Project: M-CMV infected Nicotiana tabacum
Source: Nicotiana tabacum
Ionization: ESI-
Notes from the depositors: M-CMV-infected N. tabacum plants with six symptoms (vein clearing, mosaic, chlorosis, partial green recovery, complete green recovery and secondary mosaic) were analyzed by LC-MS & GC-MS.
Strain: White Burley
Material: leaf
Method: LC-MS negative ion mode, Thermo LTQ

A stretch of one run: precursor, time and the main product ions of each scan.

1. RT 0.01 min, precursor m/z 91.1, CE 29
90.1 (124), 90.8 (999)

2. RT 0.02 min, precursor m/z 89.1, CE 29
70.9 (3), 88.8 (999)

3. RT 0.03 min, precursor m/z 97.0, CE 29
52.8 (29), 96.7 (999)

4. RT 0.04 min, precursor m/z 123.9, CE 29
61.7 (999), 78.3 (53), 79.6 (776), 92.8 (44), 103.9 (83), 104.9 (72), 105.7 (54), 123.8 (506)

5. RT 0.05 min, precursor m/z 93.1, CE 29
58.9 (2), 92.8 (999)

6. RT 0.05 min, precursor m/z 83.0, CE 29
81.9 (19), 82.8 (999)

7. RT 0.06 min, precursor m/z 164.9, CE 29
73.2 (81), 73.9 (166), 74.9 (227), 86.8 (83), 92.9 (84), 100.8 (159), 101.8 (617), 102.8 (235), 120.9 (514), 121.8 (88), 131.7 (75), 132.7 (240), 135.9 (204), 136.9 (999), 145.9 (94), 146.9 (117), 148.8 (486), 164.9 (319)

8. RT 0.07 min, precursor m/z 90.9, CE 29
88.9 (5), 90.8 (999)

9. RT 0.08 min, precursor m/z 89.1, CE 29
87.8 (61), 88.8 (999)

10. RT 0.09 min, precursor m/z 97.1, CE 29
52.7 (45), 96.7 (999)

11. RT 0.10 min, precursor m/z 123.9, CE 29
61.7 (841), 79.6 (999), 104.1 (75), 104.9 (85), 105.9 (56), 123.9 (426)

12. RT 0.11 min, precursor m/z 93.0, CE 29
59.9 (1), 60.9 (5), 92.8 (999)
